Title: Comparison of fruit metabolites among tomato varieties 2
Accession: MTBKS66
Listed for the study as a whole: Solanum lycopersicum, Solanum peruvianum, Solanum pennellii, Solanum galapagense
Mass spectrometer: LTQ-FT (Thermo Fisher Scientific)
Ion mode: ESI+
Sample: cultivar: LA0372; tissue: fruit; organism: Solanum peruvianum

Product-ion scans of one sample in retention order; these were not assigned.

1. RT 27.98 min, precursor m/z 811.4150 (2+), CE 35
421.2682(0.02)
666.2612(0.15)
667.0856(0.04)
680.2652(0.48)
680.9678(0.18)
722.8640(0.13)
723.5062(0.06)
728.1845(0.04)
728.7979(0.03)
736.3038(0.11)
736.9917(1.00)
738.0127(0.05)
788.5486(0.20)
789.4395(0.02)
793.6488(0.13)
794.7889(0.02)
802.2303(0.05)
994.3885(0.03)
995.3688(0.04)
1065.4376(0.05)
1066.5122(0.07)
1164.4717(0.06)
1165.4908(0.15)
1166.5413(0.06)
1221.4907(0.03)
1222.5145(0.09)
1223.5177(0.03)

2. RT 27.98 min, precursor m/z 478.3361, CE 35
206.1297(0.03)
224.1863(0.06)
280.3018(0.04)
298.3606(0.08)
316.2911(1.00)
340.3505(0.02)
358.3658(0.06)
424.2975(0.03)
442.2935(0.05)
460.2756(0.11)

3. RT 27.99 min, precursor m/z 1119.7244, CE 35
665.3695(0.34)
925.5098(0.18)
957.5170(1.00)
986.4247(0.20)
1019.5782(0.39)
1051.2339(0.86)
1055.2368(0.22)
1101.6727(0.18)

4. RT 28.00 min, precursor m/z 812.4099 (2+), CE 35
438.1411(0.02)
441.2383(0.02)
666.5205(0.09)
667.3987(0.10)
672.5580(0.03)
680.2552(0.17)
681.1389(0.55)
681.8626(0.09)
722.9500(0.06)
723.9239(0.12)
728.5522(0.05)
729.4314(0.03)
737.0523(0.52)
737.9642(1.00)
738.9474(0.03)
789.2608(0.22)
790.0499(0.05)
794.5389(0.14)
795.4905(0.03)
803.1610(0.06)
995.3685(0.04)
996.5262(0.02)
997.4755(0.02)
1066.3784(0.03)
1067.4592(0.05)
1068.4507(0.03)
1164.4203(0.02)
1165.5220(0.11)
1166.4525(0.10)
1167.4291(0.13)
1222.5541(0.05)
1223.5374(0.03)
1224.6072(0.05)
1360.7203(0.02)
1361.6608(0.02)

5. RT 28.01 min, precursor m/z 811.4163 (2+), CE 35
308.1044(0.03)
457.2145(0.02)
666.1832(0.13)
666.8900(0.06)
680.2099(0.58)
680.9980(0.23)
722.7764(0.14)
723.4691(0.08)
728.1978(0.09)
736.7346(1.00)
737.5848(0.39)
780.4568(0.03)
788.5294(0.24)
793.6252(0.16)
794.4333(0.04)
802.1065(0.06)
994.3896(0.03)
995.3578(0.04)
1065.6406(0.04)
1066.4921(0.09)
1164.5021(0.08)
1165.4912(0.19)
1166.4419(0.08)
1221.5140(0.03)
1222.5415(0.11)
1223.6257(0.04)

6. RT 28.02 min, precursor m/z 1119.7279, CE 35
646.3079(1.00)
710.5511(0.22)
769.2999(0.38)
777.4557(0.31)
836.0619(0.22)
940.4506(0.44)
988.3914(0.52)
1082.7739(0.16)
1087.0601(0.96)
1092.2264(0.37)

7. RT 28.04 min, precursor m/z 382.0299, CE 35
313.9365(1.00)

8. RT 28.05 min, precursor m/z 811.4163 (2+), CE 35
308.1726(0.03)
533.8937(0.03)
538.5895(0.02)
666.2901(0.15)
667.1735(0.04)
680.3607(0.56)
681.3493(0.02)
722.7534(0.12)
723.4030(0.04)
728.1434(0.05)
728.8373(0.02)
736.8159(1.00)
737.5168(0.22)
788.2985(0.16)
788.9983(0.08)
793.6284(0.08)
794.4291(0.03)
802.1865(0.03)
994.3221(0.02)
995.4500(0.05)
1065.4323(0.03)
1066.4614(0.09)
1164.4775(0.09)
1165.5059(0.19)
1166.4795(0.06)
1221.4561(0.03)
1222.4736(0.07)
1223.6472(0.04)

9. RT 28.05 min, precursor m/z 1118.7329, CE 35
667.2803(0.72)
681.3728(0.24)
838.5165(0.71)
921.5110(0.62)
1012.0048(0.65)
1058.2296(0.56)
1060.5684(1.00)
1095.7410(0.25)
1100.5511(0.45)

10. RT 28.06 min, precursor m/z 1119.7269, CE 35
779.2468(0.29)
828.8721(0.84)
831.4932(0.58)
898.4202(0.14)
972.5138(0.28)
1065.5547(0.56)
1076.0303(0.31)
1102.2241(1.00)

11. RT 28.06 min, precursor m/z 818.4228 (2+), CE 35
308.3428(0.03)
437.2916(0.03)
455.2281(0.05)
472.4017(0.06)
571.3063(0.04)
642.4210(0.05)
665.8353(0.12)
666.4442(0.06)
680.0219(0.49)
680.9653(0.03)
687.7687(0.08)
722.5539(0.11)
727.7435(0.04)
736.5084(0.58)
744.2855(0.11)
744.9380(0.05)
764.1563(0.05)
777.7442(0.36)
778.3659(0.20)
786.6263(1.00)
801.0331(0.17)
801.9986(0.04)
808.3311(0.06)
809.4352(0.03)
994.2718(0.09)
995.5005(0.03)
1065.3621(0.16)
1066.3540(0.07)
1137.7190(0.03)
1164.4883(0.38)
1165.6028(0.19)
1181.7021(0.03)
1221.5537(0.14)
1222.6042(0.05)
1358.4873(0.06)
1359.6093(0.05)

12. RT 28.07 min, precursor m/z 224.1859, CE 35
140.1637(0.03)
154.1619(0.02)
160.0774(0.03)
161.0526(0.11)
168.0894(0.02)
178.1835(0.11)
183.0698(0.26)
189.0183(0.06)
190.0734(0.05)
192.1339(0.08)
194.1678(0.02)
206.1061(0.15)
207.1730(1.00)
208.1257(0.71)
209.0976(0.03)
210.0649(0.06)

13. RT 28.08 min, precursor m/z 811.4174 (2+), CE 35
308.2202(0.03)
666.4236(0.15)
679.9228(0.14)
680.6714(0.56)
714.6002(0.02)
722.9374(0.12)
727.8161(0.05)
728.4847(0.04)
736.7651(1.00)
737.4417(0.37)
788.5406(0.24)
789.4729(0.04)
793.1943(0.05)
793.9222(0.05)
802.2829(0.05)
994.5441(0.03)
995.4719(0.03)
1065.3961(0.04)
1066.4773(0.08)
1067.5314(0.03)
1137.5992(0.02)
1164.5012(0.09)
1165.5066(0.21)
1166.3936(0.07)
1221.5723(0.02)
1222.5399(0.07)
1223.5636(0.04)

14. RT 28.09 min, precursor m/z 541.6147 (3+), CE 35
491.5336(0.13)
498.0249(0.04)
509.9167(0.09)
525.8776(0.07)
680.2282(0.04)
736.7949(1.00)

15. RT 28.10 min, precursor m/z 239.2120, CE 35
70.9345(0.09)
87.8673(0.10)
108.8774(0.09)
118.8552(0.09)
129.0093(0.09)
133.0661(1.00)
139.0759(0.18)
153.0780(0.24)
156.9642(0.11)
161.1697(0.10)
165.0095(0.07)
168.1375(0.07)
169.0676(0.58)
184.1900(0.06)
185.0483(0.12)
193.1176(0.44)
196.1947(0.17)
197.0934(0.47)
198.0562(0.33)
201.8849(0.10)
203.2060(0.29)
203.8684(0.16)
211.2588(0.10)
221.2556(0.66)
222.1753(0.94)
230.2893(0.45)

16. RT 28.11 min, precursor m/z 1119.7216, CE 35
485.3035(0.32)
795.3646(1.00)
877.2372(0.65)
885.0342(0.66)
957.0432(0.45)
973.1622(0.16)
980.4835(0.92)
1049.0679(0.57)
1062.1306(0.11)
1065.6558(0.51)
1073.4558(0.54)
1083.2390(0.39)

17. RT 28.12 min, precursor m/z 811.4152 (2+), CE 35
657.8824(0.03)
665.6542(0.03)
666.4985(0.15)
680.2494(0.53)
680.9587(0.14)
722.7530(0.13)
723.5925(0.05)
728.2166(0.06)
736.7820(1.00)
737.4801(0.43)
780.0005(0.02)
788.3214(0.15)
789.0070(0.09)
793.5888(0.12)
794.5038(0.04)
802.0566(0.02)
994.4141(0.03)
995.5151(0.03)
1065.4890(0.03)
1066.4630(0.07)
1067.5271(0.04)
1164.5750(0.09)
1165.4766(0.17)
1166.4761(0.05)
1221.6576(0.05)
1222.5529(0.10)

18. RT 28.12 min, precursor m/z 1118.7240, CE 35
505.3126(0.19)
525.3427(0.18)
561.4736(0.39)
572.1849(0.10)
835.3595(1.00)
926.1127(0.44)
986.1917(0.30)
1009.5044(0.13)
1070.3652(0.10)
1074.6906(0.22)
1100.5435(0.17)
1101.2371(0.35)

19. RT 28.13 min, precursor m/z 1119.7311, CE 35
477.9504(0.60)
795.4088(1.00)
819.4948(0.62)
861.5546(0.56)
921.1913(0.78)

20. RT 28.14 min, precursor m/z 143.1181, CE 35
70.9858(0.04)
97.1000(0.06)
99.0827(0.02)
101.9866(0.17)
125.0635(1.00)
134.1255(0.05)

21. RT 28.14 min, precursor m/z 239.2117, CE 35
89.1126(0.21)
122.9677(0.04)
133.1121(1.00)
134.1112(0.11)
134.9846(0.04)
150.9267(0.07)
165.9363(0.04)
167.8997(0.16)
169.0556(0.61)
181.0858(0.11)
182.0822(0.22)
195.2400(0.25)
203.1480(0.50)
211.1890(0.37)
211.9451(0.11)
215.9551(0.12)
218.9194(0.24)
221.0107(0.58)

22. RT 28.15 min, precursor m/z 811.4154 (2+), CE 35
308.1939(0.02)
538.3574(0.02)
666.1735(0.14)
666.8209(0.04)
671.6484(0.02)
680.2512(0.53)
680.9855(0.17)
722.3361(0.02)
722.9902(0.14)
728.0973(0.06)
736.7664(1.00)
737.4755(0.44)
764.5464(0.03)
788.4732(0.28)
793.2129(0.04)
794.0091(0.05)
802.0358(0.04)
994.4810(0.03)
995.3939(0.03)
1065.3503(0.05)
1066.5039(0.09)
1067.3478(0.02)
1164.5669(0.07)
1165.5399(0.21)
1166.6062(0.06)
1221.5575(0.03)
1222.4812(0.09)
1223.6101(0.02)
1359.5873(0.03)

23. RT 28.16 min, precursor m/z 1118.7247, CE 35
462.4688(0.71)
794.4364(0.30)
808.0582(1.00)
1005.4537(0.43)
1100.5989(0.56)

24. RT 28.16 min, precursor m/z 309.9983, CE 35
175.0409(0.05)
176.9708(0.06)
180.1896(0.02)
202.0675(0.10)
204.0884(0.18)
208.1130(0.03)
209.0805(0.07)
210.2040(0.03)
211.1101(0.03)
239.9776(0.03)
244.0365(0.30)
245.2158(0.07)
246.0479(0.55)
247.0825(0.09)
268.0153(0.39)
282.0042(1.00)

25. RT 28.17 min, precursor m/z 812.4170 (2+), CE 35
441.2565(0.02)
666.1488(0.05)
666.7702(0.06)
667.3992(0.10)
680.2785(0.17)
681.1711(0.53)
682.1055(0.07)
723.1037(0.03)
723.8269(0.16)
728.6573(0.04)
729.3715(0.04)
737.0607(0.51)
737.9171(1.00)
738.9106(0.03)
789.3272(0.25)
790.0244(0.09)
794.6483(0.12)
795.4360(0.02)
803.0630(0.07)
995.1877(0.02)
996.4545(0.03)
1065.4075(0.02)
1066.5431(0.05)
1067.5273(0.04)
1068.3513(0.04)
1164.5763(0.03)
1165.4868(0.10)
1166.4810(0.12)
1167.5190(0.16)
1168.6953(0.02)
1222.4434(0.03)
1223.4922(0.05)
1224.6248(0.06)

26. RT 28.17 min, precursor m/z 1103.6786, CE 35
372.3188(0.08)
374.4099(0.07)
444.2024(0.06)
485.4558(0.05)
486.3717(0.49)
487.2809(0.20)
505.3393(0.08)
515.1707(0.06)
520.4314(0.06)
599.4155(0.06)
600.3016(0.06)
607.3734(0.10)
609.2471(0.22)
633.2170(0.09)
634.2360(0.05)
639.5529(0.10)
647.2945(0.20)
648.2729(0.26)
649.3934(0.37)
665.2880(0.47)
666.2360(1.00)
667.2665(0.74)
747.1918(0.12)
836.4188(0.04)
875.8516(0.08)
893.6270(0.14)
934.7615(0.05)
971.4403(0.05)
972.5488(0.11)
990.0176(0.15)
996.6892(0.09)
1045.4847(0.57)
1059.8713(0.05)
1074.8086(0.28)
1075.5312(0.15)
1085.5470(0.76)

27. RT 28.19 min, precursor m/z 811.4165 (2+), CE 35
666.2822(0.11)
666.9741(0.05)
680.2581(0.41)
680.9617(0.14)
723.0258(0.13)
728.1400(0.06)
736.9418(1.00)
737.9993(0.05)
788.3295(0.12)
789.0851(0.09)
793.7493(0.07)
802.1241(0.03)
995.4539(0.04)
1065.3934(0.04)
1066.5264(0.08)
1164.5771(0.08)
1165.5721(0.12)
1166.4740(0.06)
1221.4565(0.03)
1222.5204(0.08)

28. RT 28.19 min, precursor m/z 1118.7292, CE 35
501.8519(1.00)
818.5317(0.82)
834.1096(0.27)
985.6279(0.77)
1028.9379(0.19)
1091.1519(0.85)

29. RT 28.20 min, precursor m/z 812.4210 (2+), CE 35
308.2157(0.02)
666.5981(0.08)
667.5135(0.12)
672.9591(0.03)
680.1757(0.16)
680.7941(0.17)
681.4286(0.39)
682.2967(0.03)
722.7070(0.04)
723.8350(0.17)
727.9718(0.03)
729.0392(0.07)
737.0486(0.62)
737.9311(1.00)
739.2051(0.02)
789.4171(0.29)
794.5864(0.17)
802.9594(0.05)
995.1607(0.03)
996.4500(0.03)
997.4282(0.02)
1066.4639(0.04)
1067.4830(0.03)
1068.4015(0.04)
1164.5203(0.04)
1165.4951(0.09)
1166.4412(0.12)
1167.5341(0.10)
1222.5461(0.04)
1223.5417(0.07)
1224.5795(0.06)

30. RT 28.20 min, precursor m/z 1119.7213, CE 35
342.1638(0.03)
390.2516(0.07)
391.3105(0.03)
667.3431(0.07)
706.7056(0.14)
759.5498(0.05)
777.0283(0.07)
786.6313(0.08)
795.2391(0.68)
819.8595(0.04)
877.2505(0.09)
903.4418(0.12)
943.5756(0.08)
957.2391(1.00)
1017.3245(0.06)
1076.5353(0.13)
1083.3594(0.08)
1101.1587(0.05)

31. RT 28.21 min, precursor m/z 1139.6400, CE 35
1010.4714(0.03)
1053.5662(0.03)
1081.5549(1.00)
1111.6091(0.03)
1121.5916(0.40)

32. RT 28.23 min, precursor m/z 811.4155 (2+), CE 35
308.2797(0.02)
421.2376(0.02)
439.0988(0.02)
538.3466(0.03)
665.7112(0.04)
666.5685(0.12)
680.3405(0.59)
681.3785(0.04)
723.0065(0.18)
727.9951(0.05)
728.8338(0.03)
736.7918(1.00)
737.4829(0.32)
788.5505(0.24)
793.5734(0.07)
794.4193(0.05)
802.1972(0.04)
995.4021(0.05)
1065.4497(0.03)
1066.4873(0.07)
1067.4028(0.02)
1164.4333(0.09)
1165.5176(0.19)
1166.4449(0.06)
1221.5538(0.02)
1222.5664(0.06)
1223.4873(0.03)

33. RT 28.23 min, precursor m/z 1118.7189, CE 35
354.3980(0.09)
422.6656(0.20)
607.9208(0.07)
664.2248(0.22)
722.1392(0.17)
729.3680(0.33)
791.2296(0.21)
835.4565(0.09)
920.4744(0.38)
956.7485(0.56)
1012.4675(0.09)
1080.7522(1.00)
1099.5300(0.15)
1101.1024(0.07)

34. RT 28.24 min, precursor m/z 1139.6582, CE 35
1010.5186(0.03)
1053.5106(0.03)
1081.5498(1.00)
1082.5658(0.04)
1111.6284(0.03)
1121.5999(0.37)

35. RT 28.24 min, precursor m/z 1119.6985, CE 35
659.2001(0.03)
660.3928(0.05)
706.3121(0.07)
772.3945(0.04)
778.4420(0.11)
795.3060(0.45)
801.3392(0.05)
834.9961(0.03)
885.5140(0.02)
903.5415(0.02)
939.3611(0.03)
957.1671(1.00)
1035.2976(0.04)
1061.6704(0.04)
1065.5120(0.02)
1083.2253(0.06)
1098.3494(0.06)
1101.4111(0.12)

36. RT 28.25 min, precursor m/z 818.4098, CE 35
308.2338(0.03)
437.6889(0.02)
455.3155(0.03)
472.2147(0.07)
509.2660(0.02)
554.3484(0.03)
571.2131(0.03)
642.4761(0.03)
665.9343(0.10)
671.2902(0.04)
679.9987(0.38)
680.7242(0.03)
688.1066(0.05)
722.3680(0.08)
722.9747(0.05)
727.6832(0.04)
736.2488(0.41)
736.9163(0.17)
744.5720(0.14)
777.7922(0.33)
778.5092(0.18)
780.2685(0.02)
786.6037(1.00)
795.1425(0.03)
796.0829(0.02)
800.7032(0.07)
801.3709(0.08)
801.9903(0.03)
808.3879(0.06)
809.6096(0.02)

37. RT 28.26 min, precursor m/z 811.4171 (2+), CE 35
308.2018(0.02)
666.2205(0.11)
666.9922(0.03)
680.4055(0.49)
681.4696(0.02)
722.7464(0.08)
723.5099(0.05)
728.0477(0.04)
736.9781(1.00)
788.2763(0.11)
789.0468(0.07)
793.2502(0.03)
793.9267(0.06)
802.0756(0.04)
995.4614(0.03)
1065.4807(0.03)
1066.4548(0.06)
1164.5055(0.06)
1165.5297(0.13)
1166.6003(0.04)
1221.5371(0.03)
1222.5216(0.05)
1223.5388(0.02)

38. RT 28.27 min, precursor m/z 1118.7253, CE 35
666.3148(0.24)
682.3438(1.00)
809.4408(0.37)
817.5552(0.33)
885.5244(0.21)
948.8473(0.19)
1005.3324(0.83)
1038.1506(0.16)
1063.3530(0.41)
1086.5562(0.31)

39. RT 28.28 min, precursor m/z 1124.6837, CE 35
994.8353(0.03)
995.6372(0.06)
1038.5927(0.03)
1066.5215(1.00)
1067.5974(0.04)
1096.6331(0.03)
1106.6375(0.24)

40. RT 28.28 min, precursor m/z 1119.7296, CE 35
466.9512(0.10)
616.4432(0.11)
706.1967(0.17)
777.0795(0.09)
795.0471(1.00)
819.1572(0.16)
868.4326(0.17)
885.4421(0.26)
903.7012(0.43)
957.3159(0.68)
1059.9398(0.57)
1060.6743(0.15)
1065.3326(0.13)
